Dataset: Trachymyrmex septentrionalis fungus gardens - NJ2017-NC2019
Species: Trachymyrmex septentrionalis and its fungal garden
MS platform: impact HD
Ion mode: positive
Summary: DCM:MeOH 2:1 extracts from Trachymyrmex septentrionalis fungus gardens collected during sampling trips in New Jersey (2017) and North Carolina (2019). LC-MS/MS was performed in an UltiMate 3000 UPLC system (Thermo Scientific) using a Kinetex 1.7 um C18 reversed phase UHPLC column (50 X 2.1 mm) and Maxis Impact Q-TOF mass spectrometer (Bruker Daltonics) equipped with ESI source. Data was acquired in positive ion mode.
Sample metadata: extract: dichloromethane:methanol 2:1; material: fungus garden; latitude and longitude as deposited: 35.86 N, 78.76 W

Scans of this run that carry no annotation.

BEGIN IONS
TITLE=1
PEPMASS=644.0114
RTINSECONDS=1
582.0126 77
602.0211 194
644.0102 999
END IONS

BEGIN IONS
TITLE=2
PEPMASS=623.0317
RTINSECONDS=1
289.9284 42
290.9143 39
329.9485 35
331.9430 95
351.9493 68
353.9453 41
393.9624 189
395.9591 40
413.9706 119
415.9655 102
455.9814 157
457.9774 52
475.9889 182
477.9845 319
478.9829 36
540.0034 845
541.0070 89
558.0149 270
623.0316 999
END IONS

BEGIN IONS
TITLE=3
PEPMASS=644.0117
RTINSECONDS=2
393.9567 50
602.0170 265
622.0225 54
644.0086 999
END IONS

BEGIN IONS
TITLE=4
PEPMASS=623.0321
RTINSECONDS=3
289.9291 53
290.9146 40
329.9467 37
331.9424 90
333.9376 40
351.9500 69
353.9449 47
393.9627 184
413.9688 127
415.9658 109
455.9820 166
457.9774 50
475.9891 167
477.9852 325
540.0040 843
541.0059 94
558.0146 275
623.0318 999
END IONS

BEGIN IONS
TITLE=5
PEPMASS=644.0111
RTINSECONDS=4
517.9967 59
582.0316 51
602.0212 422
603.0251 131
637.9785 71
644.0091 999
END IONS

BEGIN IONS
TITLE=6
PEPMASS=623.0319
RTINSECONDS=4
289.9297 51
290.9141 37
331.9416 97
351.9498 62
353.9471 39
373.9566 45
393.9634 169
413.9706 126
415.9666 110
455.9821 156
457.9797 57
475.9887 177
477.9861 336
540.0035 873
541.0074 100
558.0150 274
623.0320 999
END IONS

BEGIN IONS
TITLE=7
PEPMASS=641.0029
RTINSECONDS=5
518.0035 151
602.0247 999
603.0235 138
END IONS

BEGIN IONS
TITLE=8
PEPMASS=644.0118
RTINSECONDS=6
562.0085 49
602.0251 318
603.0266 61
644.0119 999
END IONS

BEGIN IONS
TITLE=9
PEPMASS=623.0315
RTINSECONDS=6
289.9294 59
331.9430 99
351.9503 64
353.9455 38
373.9543 38
393.9629 182
413.9702 116
415.9654 102
455.9825 140
457.9777 55
475.9889 181
477.9850 327
540.0040 822
541.0068 98
558.0144 255
623.0319 999
END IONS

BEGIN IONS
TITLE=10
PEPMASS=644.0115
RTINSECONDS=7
602.0236 533
603.0316 79
622.0278 51
644.0131 999
END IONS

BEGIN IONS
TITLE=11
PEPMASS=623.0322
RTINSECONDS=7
269.9216 40
289.9292 43
290.9135 43
331.9436 85
351.9500 76
353.9452 39
393.9632 200
413.9709 118
415.9663 117
455.9818 148
457.9764 42
475.9883 196
477.9848 315
540.0038 831
541.0068 98
558.0148 270
623.0314 999
END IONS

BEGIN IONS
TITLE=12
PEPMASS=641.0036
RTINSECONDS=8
602.0203 999
603.0186 117
622.0310 183
END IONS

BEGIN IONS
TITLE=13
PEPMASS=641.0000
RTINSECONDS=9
582.0155 168
602.0247 999
603.0388 120
END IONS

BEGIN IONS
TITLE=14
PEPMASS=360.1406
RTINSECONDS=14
68.9949 50
80.9964 95
84.9924 999
87.0088 46
91.0042 59
96.9948 347
99.0107 93
103.0065 35
108.9965 300
115.0070 90
117.0246 31
127.0096 632
141.0036 39
145.0227 744
146.0260 52
156.0128 34
163.0345 219
164.0361 41
175.0341 37
179.0422 48
187.0323 103
205.0468 107
235.0502 31
END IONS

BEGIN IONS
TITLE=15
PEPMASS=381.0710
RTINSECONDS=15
118.0557 56
138.0249 43
157.0099 30
175.0344 999
176.0372 32
187.0346 135
189.0509 83
202.0392 33
203.0316 59
205.0467 107
207.0548 41
217.0476 47
231.0317 34
231.0651 436
233.0438 43
234.9816 45
250.0765 33
END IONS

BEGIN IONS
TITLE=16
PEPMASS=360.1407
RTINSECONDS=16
68.9946 95
72.9903 74
80.9978 95
84.9923 999
91.0035 68
96.9943 374
99.0104 187
108.9965 283
115.0085 108
118.0554 90
127.0094 820
141.0280 58
145.0226 782
146.0270 62
147.0381 50
148.0147 56
153.0474 64
156.0113 101
157.0084 55
163.0350 212
164.0326 62
171.0176 71
172.0270 129
175.0337 76
179.0428 62
187.0321 335
200.0431 53
205.0462 142
206.0516 55
209.0150 70
221.0164 56
224.9874 75
232.9848 56
234.9791 55
235.0501 51
276.9947 53
END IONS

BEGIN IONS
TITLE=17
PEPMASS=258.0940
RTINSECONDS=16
86.0603 215
98.9500 158
104.0743 667
105.0779 34
112.0191 51
124.0092 372
124.9703 999
138.9447 77
142.9876 35
166.0378 70
184.0508 473
235.0495 37
END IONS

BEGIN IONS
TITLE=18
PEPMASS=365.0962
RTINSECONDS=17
95.0155 38
98.9413 43
127.0105 33
141.0028 47
144.0367 35
159.0372 84
164.0289 33
164.9958 35
175.0345 310
193.0354 38
200.0402 40
203.0318 246
204.0376 46
209.0114 44
215.0309 75
217.0447 50
218.9739 35
221.0109 36
231.0630 70
232.9818 33
235.0650 32
363.0779 54
363.1209 100
365.0961 999
END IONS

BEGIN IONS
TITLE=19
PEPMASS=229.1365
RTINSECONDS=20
70.0264 130
96.0464 67
98.0272 40
114.0237 78
114.0606 58
124.0465 80
138.0296 32
142.0587 941
143.0652 73
229.1358 999
END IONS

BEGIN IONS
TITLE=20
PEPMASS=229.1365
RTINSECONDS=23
70.0263 144
84.0456 53
96.0458 79
98.0258 33
114.0230 91
124.0456 50
142.0590 999
143.0605 73
167.0426 36
170.0556 64
171.0890 33
229.1363 879
END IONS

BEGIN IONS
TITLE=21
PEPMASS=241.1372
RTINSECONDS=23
84.0446 50
116.0388 26
120.9963 21
126.0243 21
128.0768 38
144.0754 41
196.0758 107
197.0773 26
213.1397 55
241.1380 999
END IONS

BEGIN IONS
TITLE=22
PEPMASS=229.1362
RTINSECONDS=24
70.0272 108
96.0470 99
114.0235 100
114.0607 47
124.0458 85
126.0622 39
142.0587 939
143.0623 38
229.1363 999
END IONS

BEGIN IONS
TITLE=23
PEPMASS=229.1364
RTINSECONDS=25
70.0265 117
91.0198 42
96.0465 56
114.0249 89
114.0605 112
124.0477 37
126.0590 40
136.0093 29
142.0592 812
143.0617 37
170.0560 49
229.1359 999
END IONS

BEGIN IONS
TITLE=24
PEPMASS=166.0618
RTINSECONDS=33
77.0017 53
79.0179 45
91.0193 104
93.0355 98
95.0149 39
103.0215 838
104.0250 59
119.0417 34
120.0505 999
121.0538 98
END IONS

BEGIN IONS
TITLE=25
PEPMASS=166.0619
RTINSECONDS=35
77.0006 68
79.0171 31
84.9234 123
91.0174 56
93.0353 65
95.0162 32
102.0140 31
102.9384 34
103.0215 876
104.0247 77
120.0506 999
121.0554 128
END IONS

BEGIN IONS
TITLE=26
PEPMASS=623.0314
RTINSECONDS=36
269.9225 38
287.9345 37
289.9301 68
290.9131 41
331.9427 110
351.9497 74
393.9626 193
395.9604 35
413.9690 129
415.9659 112
455.9825 172
457.9786 63
475.9889 202
477.9854 342
478.9827 37
540.0037 848
541.0060 108
558.0153 271
623.0314 999
END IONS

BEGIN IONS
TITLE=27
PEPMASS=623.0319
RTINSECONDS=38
125.9621 41
269.9222 43
289.9298 60
290.9137 38
331.9425 101
333.9385 36
351.9493 85
353.9468 35
373.9558 41
393.9631 208
395.9608 37
413.9699 127
415.9660 121
455.9821 193
457.9788 50
475.9895 196
477.9851 304
478.9805 42
540.0041 829
541.0062 105
558.0139 287
623.0317 999
END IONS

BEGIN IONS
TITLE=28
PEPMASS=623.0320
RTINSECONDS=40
269.9221 36
289.9308 47
290.9140 36
291.9256 36
331.9424 114
351.9493 82
353.9462 42
393.9634 190
413.9703 125
415.9663 111
455.9827 164
457.9795 49
475.9893 181
477.9848 336
478.9827 37
540.0038 813
541.0073 87
558.0153 247
623.0314 999
END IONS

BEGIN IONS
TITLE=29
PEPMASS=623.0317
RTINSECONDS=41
125.9620 42
269.9222 47
289.9293 68
290.9149 44
291.9260 44
329.9477 39
331.9416 108
333.9408 42
351.9495 82
353.9460 49
373.9560 46
393.9626 211
395.9572 38
413.9696 144
415.9656 120
455.9819 182
457.9794 75
475.9891 234
477.9852 365
478.9832 37
540.0038 904
541.0070 110
558.0142 311
559.0206 38
623.0316 999
END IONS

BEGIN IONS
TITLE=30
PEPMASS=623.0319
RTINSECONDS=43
289.9296 72
290.9149 38
331.9425 104
351.9505 75
353.9463 41
393.9626 166
413.9701 129
415.9658 119
455.9827 167
457.9788 54
475.9897 165
477.9854 308
540.0040 843
541.0068 85
558.0144 265
623.0317 999
END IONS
